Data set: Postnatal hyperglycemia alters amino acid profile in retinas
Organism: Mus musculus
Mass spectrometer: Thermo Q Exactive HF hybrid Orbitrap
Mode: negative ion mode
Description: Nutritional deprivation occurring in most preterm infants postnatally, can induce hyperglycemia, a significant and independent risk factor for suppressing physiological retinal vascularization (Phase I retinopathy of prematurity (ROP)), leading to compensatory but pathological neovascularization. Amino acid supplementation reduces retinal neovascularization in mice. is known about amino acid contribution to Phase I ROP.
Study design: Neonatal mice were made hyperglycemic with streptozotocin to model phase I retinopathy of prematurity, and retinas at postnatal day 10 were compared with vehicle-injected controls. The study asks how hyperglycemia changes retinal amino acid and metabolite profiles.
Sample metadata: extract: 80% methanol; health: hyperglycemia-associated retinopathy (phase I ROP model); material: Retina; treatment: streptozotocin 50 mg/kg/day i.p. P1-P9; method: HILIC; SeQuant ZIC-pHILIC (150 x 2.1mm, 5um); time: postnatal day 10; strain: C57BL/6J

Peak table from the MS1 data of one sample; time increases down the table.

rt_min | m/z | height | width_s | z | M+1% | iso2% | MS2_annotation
3.55 | 202.0725 | 1.7e5 | 6 | - | - | - |
3.55 | 213.0887 | 1.7e5 | 6 | - | - | - |
3.57 | 150.0008 | 1.2e6 | 12 | 1 | 6 | 5 |
3.57 | 121.0282 | 7.3e5 | 13 | 1 | 8 | - |
3.60 | 148.9997 | 2.1e5 | 16 | - | - | - |
3.62 | 113.0061 | 7.4e5 | 11 | - | - | - |
3.68 | 100.9844 | 4.5e5 | 248 | - | - | - |
3.73 | 165.9779 | 3.6e6 | 13 | 1 | 6 | 8 |
3.79 | 89.0232 | 4.4e5 | 32 | - | - | - |
3.79 | 172.9904 | 1.9e5 | 12 | 1 | 6 | - |
3.98 | 145.0508 | 4.4e5 | 8 | 1 | 4 | - |
4.02 | 101.0596 | 2.3e5 | 43 | - | - | - |
4.05 | 114.9351 | 3.0e5 | 28 | - | - | - |
4.05 | 105.9348 | 2.1e5 | 28 | - | - | - |
4.19 | 145.0509 | 3.9e5 | 5 | - | - | - |
4.35 | 190.0534 | 4.1e5 | 45 | - | - | - |
4.35 | 121.0284 | 3.9e5 | 28 | 1 | 6 | - |
4.39 | 83.0239 | 8.5e5 | 134 | 1 | 2 | - |
4.44 | 121.0395 | 3.7e6 | 18 | 1 | 6 | - |
4.44 | 125.0344 | 1.2e6 | 26 | 1 | 5 | - |
4.44 | 241.0825 | 7.9e5 | 26 | - | - | - |
4.57 | 117.0545 | 4.5e5 | 30 | 1 | 5 | - |
4.65 | 145.0508 | 4.5e5 | 53 | - | - | - |
4.65 | 131.0351 | 2.9e5 | 69 | - | - | - |
4.67 | 91.0289 | 5.6e5 | 132 | - | - | - |
4.76 | 82.0399 | 3.7e5 | 76 | 1 | 2 | - |
4.76 | 136.0505 | 2.6e5 | 76 | - | - | - |
4.90 | 172.9569 | 2.7e5 | 123 | - | - | - |
5.10 | 151.0059 | 1.7e5 | 21 | 1 | 4 | - |
5.12 | 87.0440 | 2.4e5 | 28 | 1 | 3 | - |
5.21 | 133.9905 | 7.8e5 | 17 | 1 | 2 | 3 |
5.24 | 227.0667 | 6.5e5 | 20 | 1 | 8 | 2 |
5.41 | 394.0923 | 5.9e5 | 13 | 1 | 11 | 4 |
5.53 | 166.0168 | 7.5e6 | 21 | 1 | 4 | 4 |
5.57 | 111.0188 | 2.1e6 | 19 | 1 | 3 | - |
5.63 | 433.1144 | 8.1e5 | 12 | 1 | 13 | 4 |
5.70 | 115.0389 | 1.7e5 | 27 | - | - | - |
5.77 | 103.0389 | 1.7e6 | 20 | 1 | 4 | - |
5.77 | 329.0849 | 3.8e5 | 21 | 1 | 12 | - |
5.77 | 288.0711 | 3.5e5 | 26 | - | - | - |
5.82 | 533.1864 | 9.7e5 | 17 | 1 | 19 | 3 | C20H25N10O8-
5.82 | 456.1307 | 2.7e5 | 16 | 1 | 15 | 4 |
5.82 | 302.0659 | 1.7e5 | 20 | 1 | 11 | 30 |
5.84 | 134.0459 | 1.7e7 | 24 | 1 | 5 | - |
5.84 | 266.0891 | 3.3e6 | 21 | 1 | 10 | 1 |
5.84 | 350.0716 | 3.4e5 | 26 | - | - | - |
5.84 | 135.0431 | 2.5e5 | 21 | 1 | 7 | - |
5.84 | 328.0637 | 1.9e5 | 29 | 1 | 12 | - |
5.89 | 87.0076 | 4.7e5 | 19 | 1 | 3 | - |
5.91 | 189.0330 | 7.2e5 | 22 | 1 | 6 | - |
5.95 | 485.2003 | 5.5e5 | 14 | 1 | 19 | 3 |
5.97 | 132.0113 | 6.9e5 | 19 | 1 | 5 | 4 |
5.99 | 145.0508 | 5.0e5 | 23 | 1 | 7 | 2 |
5.99 | 131.0352 | 3.6e5 | 16 | - | - | - |
5.99 | 171.0667 | 2.0e5 | 22 | - | - | - |
5.99 | 157.0509 | 1.9e5 | 16 | - | - | - |
5.99 | 122.0348 | 1.7e5 | 23 | - | - | - |
6.03 | 110.9746 | 2.2e5 | 15 | - | - | - |
6.05 | 131.0352 | 2.2e5 | 25 | - | - | - |
6.09 | 218.1026 | 5.7e6 | 24 | 1 | 9 | - |
6.09 | 437.2139 | 2.0e5 | 18 | - | - | - |
6.18 | 124.0062 | 1.0e6 | 15 | 1 | 2 | 3 |
6.18 | 73.0283 | 5.5e5 | 19 | - | - | - |
6.18 | 240.0848 | 1.9e5 | 19 | 1 | 10 | - |
6.22 | 145.0509 | 2.5e5 | 7 | - | - | - |
6.27 | 172.9569 | 2.6e5 | 21 | - | - | - |
6.29 | 145.0508 | 2.3e5 | 5 | - | - | - |
6.36 | 145.0508 | 2.4e5 | 7 | - | - | - |
6.38 | 130.0498 | 4.6e5 | 22 | 1 | 4 | - |
6.40 | 82.9529 | 5.9e5 | 14 | - | - | - |
6.40 | 84.9500 | 2.2e5 | 12 | - | - | - |
6.42 | 181.0497 | 2.5e6 | 20 | 1 | 9 | 1 |
6.45 | 327.0234 | 7.4e5 | 12 | 1 | 9 | 31 |
6.47 | 112.0504 | 3.4e5 | 20 | 1 | 4 | - |
6.47 | 145.0508 | 3.3e5 | 16 | - | - | - |
6.47 | 133.0508 | 1.7e5 | 38 | 1 | 6 | - |
6.49 | 166.0168 | 3.4e6 | 22 | 1 | 4 | 4 |
6.54 | 410.0872 | 1.3e6 | 15 | 1 | 11 | 4 |
6.56 | 425.1201 | 5.3e5 | 13 | 1 | 16 | - |
6.59 | 196.0276 | 1.5e6 | 17 | 1 | 5 | 4 |
6.59 | 265.0439 | 4.6e5 | 21 | 1 | 9 | - |
6.62 | 440.0978 | 3.4e5 | 16 | 1 | 15 | 4 |
6.62 | 327.0443 | 2.0e5 | 19 | - | - | - |
6.67 | 111.0187 | 1.6e7 | 20 | 1 | 4 | - |
6.67 | 243.0617 | 1.0e7 | 20 | 1 | 9 | 1 |
6.67 | 487.1317 | 2.0e6 | 15 | 1 | 17 | 3 |
6.67 | 178.0170 | 1.4e6 | 17 | 1 | 5 | 4 |
6.67 | 509.1138 | 2.3e5 | 14 | 1 | 18 | - |
6.67 | 422.0874 | 2.2e5 | 17 | 1 | 14 | 5 |
6.70 | 103.0389 | 1.2e6 | 20 | 1 | 4 | - |
6.72 | 279.0386 | 6.4e5 | 20 | 1 | 10 | 35 |
6.77 | 306.0576 | 1.2e6 | 22 | 1 | 10 | 2 |
6.79 | 408.1410 | 1.6e6 | 14 | 1 | 19 | 2 |
6.79 | 401.0824 | 2.4e5 | 11 | 1 | 16 | - |
6.79 | 418.1683 | 2.3e5 | 13 | 1 | 12 | - |
6.79 | 83.0240 | 2.3e5 | 11 | - | - | - |
6.82 | 164.0705 | 8.2e6 | 18 | 1 | 9 | - |
6.82 | 443.1070 | 4.3e5 | 15 | 1 | 17 | - |
6.82 | 404.1309 | 2.4e5 | 17 | 1 | 18 | - |
6.84 | 89.0231 | 3.3e7 | 6 | - | - | - |
6.84 | 379.1004 | 3.2e6 | 14 | 1 | 13 | 1 |
6.84 | 174.0979 | 1.2e6 | 16 | - | - | - |
6.91 | 89.0076 | 8.0e5 | 5 | - | - | - |
6.91 | 92.0241 | 4.9e5 | 19 | - | - | - |
6.91 | 164.0343 | 1.9e5 | 16 | - | - | - |
6.93 | 89.0381 | 1.4e6 | 5 | 1 | 3 | - |
6.93 | 160.0604 | 6.6e5 | 19 | 1 | 9 | - |
6.93 | 136.0271 | 3.0e5 | 18 | 1 | 7 | - |
6.95 | 135.0300 | 2.5e7 | 20 | 1 | 5 | - |
6.95 | 199.0368 | 8.3e5 | 17 | 1 | 6 | 2 |
6.95 | 271.0695 | 2.6e5 | 13 | 1 | 14 | - |
6.97 | 293.0515 | 1.4e6 | 18 | - | - | - |
6.97 | 89.0377 | 5.4e5 | 10 | 1 | 8 | - |
6.99 | 135.0017 | 2.2e5 | 10 | - | - | - |
7.04 | 89.0230 | 1.8e8 | 10 | - | - | - |
7.04 | 451.0720 | 1.9e5 | 14 | 1 | 18 | - |
7.08 | 89.0077 | 2.5e6 | 10 | 1 | 3 | - |
7.08 | 186.0446 | 1.6e6 | 15 | - | - | - |
7.08 | 157.0121 | 7.1e5 | 27 | - | - | - |
7.08 | 288.9858 | 5.2e5 | 18 | - | - | - |
7.08 | 87.0076 | 3.3e5 | 17 | - | - | - |
7.08 | 189.0567 | 2.7e5 | 13 | - | - | - |
7.08 | 270.9752 | 1.9e5 | 16 | - | - | - |
7.10 | 90.0264 | 7.3e6 | 17 | 1 | 1 | - |
7.10 | 187.0410 | 6.8e6 | 14 | 1 | 5 | 1 |
7.10 | 91.0273 | 1.3e6 | 18 | - | - | - |
7.10 | 221.0116 | 4.9e5 | 14 | 1 | 6 | 4 |
7.10 | 315.0335 | 2.9e5 | 15 | 1 | 16 | - |
7.10 | 121.0507 | 2.4e5 | 11 | - | - | - |
7.12 | 106.0398 | 6.7e6 | 4 | 1 | 4 | 1 |
7.12 | 89.0379 | 2.3e6 | 7 | 1 | 3 | 22 |
7.12 | 107.0350 | 2.0e6 | 9 | 1 | 3 | - |
7.12 | 132.0555 | 6.1e5 | 6 | - | - | - |
7.12 | 109.0395 | 5.9e5 | 9 | 1 | 7 | - |
7.12 | 145.0508 | 5.3e5 | 6 | 1 | 5 | - |
7.12 | 131.0351 | 4.3e5 | 10 | - | - | - |
7.12 | 163.0615 | 3.5e5 | 6 | - | - | - |
7.12 | 133.0508 | 3.1e5 | 4 | - | - | - |
7.12 | 148.0504 | 2.8e5 | 6 | - | - | - |
7.12 | 157.0508 | 2.8e5 | 10 | - | - | - |
7.12 | 186.0775 | 2.7e5 | 11 | - | - | - |
7.12 | 171.0666 | 2.3e5 | 11 | - | - | - |
7.12 | 122.0347 | 2.0e5 | 11 | - | - | - |
7.12 | 120.0555 | 2.0e5 | 8 | - | - | - |
7.12 | 136.0504 | 2.0e5 | 13 | - | - | - |
7.12 | 91.0287 | 1.9e5 | 13 | - | - | - |
7.12 | 150.0661 | 1.9e5 | 11 | - | - | - |
7.12 | 130.0398 | 1.8e5 | 13 | - | - | - |
7.12 | 159.0665 | 1.7e5 | 13 | - | - | - |
7.12 | 146.0447 | 1.7e5 | 16 | - | - | - |
7.16 | 89.0085 | 5.5e5 | 9 | - | - | - |
7.18 | 89.0381 | 1.8e6 | 6 | - | - | - |
7.18 | 91.0388 | 3.7e5 | 9 | - | - | - |
7.18 | 172.9569 | 3.3e5 | 13 | - | - | - |
7.18 | 197.0048 | 2.1e5 | 11 | - | - | - |
7.20 | 89.0077 | 1.1e6 | 9 | - | - | - |
7.25 | 89.0387 | 4.5e5 | 6 | - | - | - |
7.25 | 306.0577 | 3.0e5 | 17 | 1 | 8 | - |
7.25 | 267.0468 | 2.0e5 | 13 | - | - | - |
7.27 | 89.0383 | 4.0e5 | 9 | - | - | - |
7.29 | 235.9530 | 3.4e5 | 15 | - | - | - |
7.36 | 146.9648 | 3.5e6 | 14 | - | - | - |
7.40 | 130.0861 | 4.8e6 | 18 | 1 | 6 | - |
7.40 | 137.1033 | 1.0e6 | 17 | - | - | - |
7.40 | 217.0823 | 6.3e5 | 13 | 1 | 8 | 1 |
7.40 | 280.0783 | 2.1e5 | 13 | 1 | 8 | - |
7.43 | 103.0137 | 1.0e6 | 16 | 1 | 2 | - |
7.46 | 123.9876 | 2.2e5 | 16 | - | - | - |
7.48 | 598.1504 | 1.9e5 | 12 | 1 | 23 | - |
7.55 | 330.0689 | 3.2e6 | 19 | 1 | 10 | 1 |
7.55 | 155.0088 | 1.9e5 | 19 | 1 | 8 | - |
7.58 | 267.1536 | 2.4e5 | 10 | 1 | 13 | - |
7.58 | 289.0552 | 2.3e5 | 30 | 1 | 13 | - |
7.58 | 119.0338 | 2.2e5 | 15 | - | - | - |
7.60 | 128.0341 | 6.8e6 | 17 | 1 | 5 | - |
7.60 | 266.9940 | 3.0e5 | 16 | 1 | 11 | - |
7.63 | 135.0300 | 9.2e6 | 19 | 1 | 5 | - |
7.63 | 268.0707 | 5.2e5 | 19 | 1 | 7 | 11 |
7.65 | 267.0729 | 4.7e7 | 19 | 1 | 11 | 1 |
7.65 | 535.1543 | 2.8e6 | 15 | 1 | 19 | 3 | C20H23N8O10-
7.65 | 470.1891 | 2.0e5 | 15 | - | - | - |
7.65 | 351.0556 | 2.0e5 | 26 | 1 | 15 | - |
7.65 | 557.1363 | 1.7e5 | 22 | - | - | - |
7.67 | 237.0910 | 8.0e5 | 15 | 1 | 8 | 4 |
7.67 | 396.1158 | 2.1e5 | 17 | 1 | 20 | - |
7.67 | 505.1725 | 1.7e5 | 14 | 1 | 20 | - |
7.69 | 160.0605 | 3.9e5 | 15 | - | - | - |
7.76 | 306.0575 | 1.7e5 | 5 | - | - | - |
7.85 | 137.1033 | 1.1e6 | 17 | - | - | - |
7.87 | 106.0398 | 2.2e6 | 20 | 1 | 4 | - |
7.87 | 187.0715 | 1.0e6 | 14 | 1 | 7 | 3 |
7.87 | 107.0351 | 8.0e5 | 20 | - | - | - |
7.87 | 116.0705 | 3.7e5 | 14 | 1 | 5 | - |
7.87 | 109.0395 | 2.1e5 | 22 | 1 | 5 | - |
7.87 | 132.0556 | 1.8e5 | 20 | 1 | 6 | - |
7.87 | 83.0239 | 1.7e5 | 48 | - | - | - |
7.90 | 178.0711 | 6.3e5 | 14 | 1 | 7 | 1 |
7.92 | 144.0291 | 5.4e5 | 13 | 1 | 5 | - |
7.92 | 126.0185 | 2.1e5 | 13 | 1 | 5 | - |
7.95 | 126.9038 | 1.1e6 | 15 | - | - | - |
7.95 | 215.8370 | 2.2e5 | 16 | - | - | - |
8.02 | 146.0448 | 3.5e6 | 15 | 1 | 5 | - |
8.05 | 137.0345 | 9.1e5 | 15 | 1 | 5 | - |
8.07 | 148.0426 | 4.1e6 | 17 | 1 | 5 | 4 |
8.07 | 154.0565 | 1.1e6 | 15 | - | - | - |
8.07 | 119.0338 | 2.7e5 | 15 | 1 | 3 | - |
8.10 | 203.0817 | 5.7e6 | 18 | 1 | 12 | - |
8.10 | 429.1542 | 1.7e5 | 14 | 1 | 24 | - |
8.12 | 124.9902 | 3.2e6 | 15 | 1 | 2 | 4 |
8.12 | 225.0639 | 3.8e5 | 21 | - | - | - |
8.14 | 189.0396 | 4.8e6 | 17 | 1 | 6 | 1 |
8.20 | 185.0212 | 7.4e5 | 15 | 1 | 4 | 1 |
8.23 | 189.0758 | 2.1e5 | 15 | 1 | 8 | - |
8.29 | 155.0451 | 6.0e5 | 16 | 1 | 6 | - |
8.29 | 171.0652 | 2.2e5 | 16 | 1 | 7 | - |
8.39 | 242.0777 | 2.0e6 | 17 | 1 | 9 | 1 |
8.39 | 110.0348 | 3.1e5 | 17 | 1 | 3 | - |
8.41 | 151.0250 | 3.9e6 | 17 | 1 | 5 | - |
8.55 | 163.0601 | 2.1e5 | 14 | 1 | 5 | - |
8.58 | 243.0617 | 1.1e6 | 18 | 1 | 9 | 1 |
8.67 | 150.0410 | 6.9e6 | 16 | 1 | 5 | - |
8.67 | 172.0231 | 4.8e5 | 19 | 1 | 4 | - |
8.67 | 323.0732 | 2.9e5 | 12 | 1 | 11 | - |
8.67 | 133.0144 | 2.5e5 | 16 | 1 | 4 | - |
8.67 | 301.0912 | 1.9e5 | 13 | 1 | 12 | - |
8.69 | 191.0188 | 2.2e6 | 21 | 1 | 6 | 1 |
8.69 | 129.0181 | 1.4e6 | 156 | 1 | 4 | 1 |
8.69 | 152.9947 | 2.7e5 | 13 | 1 | 3 | - |
8.80 | 172.9569 | 5.6e5 | 71 | - | - | - |
8.88 | 586.0963 | 2.8e5 | 14 | 1 | 19 | 4 |
8.96 | 116.0705 | 3.0e6 | 15 | 1 | 5 | - |
8.96 | 304.0660 | 3.4e5 | 25 | - | - | - |
8.99 | 122.0843 | 6.2e5 | 15 | - | - | - |
9.05 | 282.0839 | 1.7e7 | 18 | 1 | 11 | 1 |
9.05 | 179.0552 | 1.8e6 | 15 | 1 | 5 | 1 |
9.05 | 283.0816 | 2.3e5 | 18 | - | - | - |
9.07 | 565.1763 | 8.8e5 | 18 | 1 | 19 | - | C20H25N10O10-
9.14 | 88.0392 | 2.9e5 | 15 | 1 | 3 | - |
9.14 | 149.0444 | 1.9e5 | 15 | 1 | 6 | - |
9.22 | 254.0150 | 4.3e5 | 83 | 1 | 7 | 2 |
9.24 | 114.0548 | 5.8e6 | 16 | 1 | 5 | - |
9.26 | 120.0687 | 4.3e5 | 16 | - | - | - |
9.37 | 372.0934 | 6.8e5 | 18 | 1 | 15 | 2 |
9.40 | 167.0122 | 2.1e5 | 11 | - | - | - |
9.42 | 354.0317 | 6.5e5 | 14 | 1 | 5 | 6 |
9.42 | 202.0477 | 6.3e5 | 22 | - | - | - |
9.42 | 361.1404 | 5.0e5 | 12 | 1 | 18 | 2 |
9.42 | 354.0829 | 4.1e5 | 18 | 1 | 15 | - |
9.42 | 393.1497 | 2.5e5 | 14 | 1 | 10 | - |
9.45 | 180.0656 | 1.7e7 | 17 | 1 | 9 | - |
9.47 | 383.1222 | 1.8e6 | 14 | 1 | 18 | 2 |
9.47 | 190.0929 | 1.3e6 | 15 | - | - | - |
9.47 | 287.0518 | 1.3e6 | 14 | 1 | 10 | 1 |
9.47 | 111.0188 | 2.2e5 | 16 | 1 | 4 | - |
9.52 | 387.1409 | 2.2e5 | 11 | 1 | 17 | - |
9.56 | 135.0286 | 1.0e7 | 15 | 1 | 4 | 1 |
9.59 | 327.0566 | 1.1e6 | 14 | 1 | 10 | 2 |
9.61 | 341.1715 | 2.3e5 | 13 | 1 | 14 | - |
9.61 | 107.0351 | 1.8e5 | 6 | - | - | - |
9.66 | 206.0662 | 2.1e5 | 15 | 1 | 6 | - |
9.68 | 167.0200 | 4.2e5 | 14 | 1 | 5 | - |
9.71 | 105.9347 | 1.8e5 | 45 | - | - | - |
9.75 | 222.0976 | 2.0e6 | 15 | 1 | 8 | 1 |
9.75 | 101.0232 | 7.5e5 | 15 | 1 | 3 | - |
9.78 | 158.0448 | 2.0e5 | 11 | 1 | 5 | - |
9.80 | 245.0427 | 2.0e6 | 11 | 1 | 6 | 1 |
9.82 | 149.0444 | 1.8e5 | 12 | 1 | 5 | - |
9.84 | 106.0398 | 5.5e5 | 13 | 1 | 5 | - |
9.84 | 107.0351 | 1.8e5 | 13 | - | - | - |
9.87 | 179.0552 | 4.0e5 | 13 | 1 | 5 | - |
9.87 | 307.0668 | 3.0e5 | 12 | 1 | 13 | - |
9.89 | 383.1142 | 2.5e5 | 16 | 1 | 14 | 6 |
9.91 | 123.9009 | 3.8e5 | 21 | - | - | - |
9.98 | 320.0918 | 1.7e5 | 15 | 1 | 12 | 4 |
10.04 | 215.0321 | 7.7e5 | 19 | - | - | - |
10.04 | 217.0292 | 2.4e5 | 19 | 1 | 6 | - |
10.13 | 270.9456 | 7.6e5 | 11 | 1 | 5 | 101 |
10.13 | 107.0351 | 2.6e5 | 8 | - | - | - |
10.15 | 145.0131 | 4.9e5 | 18 | - | - | - |
10.15 | 78.9177 | 2.7e5 | 17 | - | - | - |
10.18 | 165.0394 | 1.3e6 | 13 | 1 | 5 | 1 |
10.18 | 80.9156 | 3.2e5 | 15 | - | - | - |
10.20 | 189.0032 | 4.8e5 | 17 | 1 | 6 | - |
10.20 | 290.0879 | 3.4e5 | 11 | 1 | 14 | - |
10.23 | 208.9338 | 1.1e6 | 14 | - | - | - |
10.23 | 92.9268 | 8.0e5 | 17 | - | - | - |
10.23 | 173.0082 | 6.8e5 | 20 | - | - | - |
10.23 | 326.0645 | 5.9e5 | 10 | 1 | 12 | 34 |
10.23 | 94.9239 | 5.2e5 | 17 | - | - | - |
10.23 | 210.9309 | 4.0e5 | 13 | - | - | - |
10.23 | 228.9994 | 2.5e5 | 25 | - | - | - |
10.23 | 330.9186 | 1.7e5 | 10 | 1 | 26 | 40 |
10.25 | 96.9685 | 1.4e7 | 17 | 1 | 1 | 38 |
10.25 | 157.0356 | 4.0e6 | 13 | 1 | 3 | 1 |
10.25 | 193.0125 | 8.6e5 | 11 | 1 | 4 | 31 |
10.25 | 117.0181 | 2.4e5 | 15 | - | - | - |
10.28 | 217.0477 | 2.5e6 | 12 | 1 | 5 | 31 |
10.28 | 170.8322 | 1.2e6 | 24 | - | - | - |
10.28 | 226.0118 | 9.5e5 | 22 | - | - | - |
10.28 | 308.0984 | 8.1e5 | 12 | 1 | 10 | - |
10.28 | 168.8352 | 7.6e5 | 24 | - | - | - |
10.28 | 146.0447 | 6.9e5 | 11 | 1 | 5 | - |
10.28 | 142.9975 | 6.8e5 | 23 | 1 | 4 | - |
10.28 | 172.8293 | 6.2e5 | 24 | - | - | - |
10.28 | 132.8667 | 5.4e5 | 34 | - | - | - |
10.28 | 228.0086 | 3.0e5 | 22 | - | - | - |
10.28 | 174.8280 | 2.2e5 | 22 | - | - | - |
10.30 | 226.9957 | 1.9e7 | 22 | 1 | 0 | 34 |
10.30 | 227.9991 | 1.2e6 | 22 | - | - | - |
10.30 | 208.9850 | 1.1e6 | 23 | 1 | 6 | 30 |
10.30 | 99.0075 | 6.4e5 | 52 | 1 | 5 | - |
10.30 | 111.0076 | 4.7e5 | 61 | 1 | 5 | 3 |
10.30 | 134.8638 | 2.5e5 | 31 | - | - | - |
10.30 | 245.0064 | 1.8e5 | 20 | 1 | 9 | 33 |
10.32 | 106.0398 | 6.5e5 | 18 | 1 | 4 | - |
10.32 | 107.0351 | 2.3e5 | 18 | - | - | - |
10.34 | 288.1198 | 1.7e5 | 18 | 1 | 13 | - |
10.36 | 115.0025 | 2.7e5 | 22 | 1 | 5 | - |
10.41 | 181.0708 | 8.6e5 | 19 | 1 | 5 | 1 |
10.41 | 124.9997 | 5.4e5 | 16 | 1 | 2 | - |
10.43 | 275.0537 | 2.9e5 | 19 | 1 | 8 | 34 |
10.45 | 197.8071 | 3.0e5 | 27 | - | - | - |
10.50 | 102.0548 | 4.3e5 | 17 | 1 | 3 | - |
10.50 | 125.8989 | 1.7e5 | 14 | - | - | - |
10.55 | 195.0501 | 3.0e6 | 14 | 1 | 6 | 1 |
10.55 | 172.0718 | 2.6e5 | 18 | 1 | 6 | - |
10.55 | 90.9702 | 2.0e5 | 35 | - | - | - |
10.57 | 172.9570 | 2.2e5 | 15 | - | - | - |
10.57 | 347.0253 | 1.9e5 | 19 | 1 | 12 | - |
10.57 | 387.0779 | 1.7e5 | 14 | 1 | 14 | 4 |
10.60 | 112.9867 | 2.4e5 | 57 | - | - | - |
10.64 | 254.0149 | 7.8e5 | 18 | 1 | 5 | - |
10.66 | 165.0393 | 1.6e6 | 16 | 1 | 4 | 1 |
10.66 | 71.0126 | 2.2e5 | 49 | - | - | - |
10.66 | 383.0464 | 2.0e5 | 18 | 1 | 13 | 3 |
10.69 | 190.0348 | 2.7e5 | 49 | - | - | - |
10.69 | 382.5502 | 2.3e5 | 14 | 1 | 4 | - |
10.71 | 181.0279 | 8.2e5 | 16 | 1 | 4 | 4 |
10.71 | 209.0295 | 2.1e5 | 26 | 1 | 7 | - |
10.74 | 147.0288 | 5.2e5 | 28 | - | - | - |
10.77 | 346.0554 | 2.8e6 | 16 | 1 | 10 | 1 |
10.77 | 84.0079 | 4.2e5 | 261 | - | - | - |
10.80 | 310.0777 | 1.9e6 | 14 | 1 | 11 | 1 |
10.82 | 292.0672 | 7.0e5 | 14 | 1 | 11 | - |
10.82 | 123.9009 | 4.1e5 | 45 | - | - | - |
10.84 | 118.0497 | 5.5e6 | 14 | 1 | 4 | - |
10.84 | 130.0500 | 9.0e5 | 14 | 1 | 5 | - |
10.84 | 123.0602 | 5.4e5 | 12 | - | - | - |
10.86 | 171.0054 | 1.3e6 | 15 | 1 | 3 | - |
10.86 | 328.0784 | 3.4e5 | 14 | 1 | 12 | - |
10.86 | 346.0888 | 3.0e5 | 12 | 1 | 12 | - |
10.86 | 88.0538 | 2.2e5 | 4 | - | - | - |
10.86 | 139.9834 | 2.0e5 | 17 | - | - | - |
10.89 | 318.0956 | 2.8e6 | 15 | 1 | 9 | 2 |
10.89 | 197.0211 | 2.7e5 | 15 | 1 | 8 | - |
10.92 | 387.1649 | 1.2e6 | 11 | 1 | 11 | 2 |
10.92 | 256.0951 | 3.2e5 | 15 | 1 | 8 | - |
10.94 | 165.0182 | 9.1e6 | 15 | 1 | 8 | 1 |
10.94 | 154.0611 | 4.8e6 | 18 | 1 | 6 | - |
10.94 | 121.0283 | 1.5e6 | 14 | 1 | 7 | - |
10.94 | 163.0724 | 6.9e5 | 18 | - | - | - |
10.94 | 283.1133 | 4.3e5 | 16 | 1 | 10 | - |
10.94 | 88.0237 | 3.1e5 | 6 | 1 | 6 | - |
10.94 | 130.0872 | 3.0e5 | 6 | - | - | - |
10.94 | 130.0333 | 2.2e5 | 11 | - | - | - |
10.97 | 152.0430 | 4.8e5 | 21 | - | - | - |
10.97 | 196.0276 | 3.1e5 | 17 | - | - | - |
10.99 | 88.0391 | 4.2e7 | 17 | 1 | 3 | - |
10.99 | 130.0609 | 3.5e7 | 15 | 1 | 4 | - |
10.99 | 261.1313 | 3.1e6 | 11 | 1 | 8 | 1 | C8H17N6O4-
10.99 | 112.0504 | 9.4e5 | 18 | 1 | 4 | - |
10.99 | 392.2011 | 8.7e5 | 11 | 1 | 13 | - |
10.99 | 131.0580 | 3.3e5 | 15 | - | - | - |
11.04 | 341.0511 | 3.8e5 | 12 | 1 | 19 | - |
11.06 | 106.0398 | 6.7e5 | 6 | - | - | - |
11.06 | 88.0542 | 5.0e5 | 7 | - | - | - |
11.06 | 88.0244 | 3.8e5 | 17 | - | - | - |
11.06 | 130.0873 | 1.7e5 | 10 | - | - | - |
11.10 | 174.9831 | 6.6e5 | 20 | 1 | 7 | - |
11.14 | 175.0236 | 1.4e8 | 15 | 1 | 7 | 1 |
11.14 | 351.0565 | 1.4e7 | 13 | 1 | 13 | 2 |
11.14 | 87.0076 | 2.0e6 | 15 | 1 | 3 | - |
11.14 | 115.0025 | 1.3e6 | 15 | 1 | 4 | - |
11.14 | 174.0161 | 1.1e6 | 26 | - | - | - |
11.14 | 367.0515 | 4.9e5 | 18 | - | - | - |
11.14 | 365.0357 | 2.1e5 | 15 | 1 | 15 | - |
11.14 | 385.0623 | 2.1e5 | 16 | - | - | - |
11.14 | 197.0059 | 1.8e5 | 12 | - | - | - |
11.19 | 79.9561 | 5.2e5 | 6 | - | - | - |
11.22 | 300.0391 | 6.6e6 | 16 | 1 | 8 | 4 |
11.22 | 337.0774 | 2.1e5 | 14 | 1 | 15 | - |
11.24 | 425.0540 | 2.2e5 | 11 | - | - | - |
11.24 | 163.9989 | 1.9e5 | 29 | - | - | - |
11.27 | 161.0445 | 1.2e6 | 15 | - | - | - |
11.27 | 175.0673 | 2.7e5 | 8 | - | - | - |
11.29 | 359.0425 | 5.0e6 | 13 | 1 | 11 | 2 |
11.29 | 124.0304 | 1.9e6 | 5 | - | - | - |
11.29 | 123.9805 | 1.8e6 | 12 | - | - | - |
11.29 | 358.0462 | 1.1e6 | 13 | - | - | - |
11.29 | 188.0555 | 7.1e5 | 15 | - | - | - |
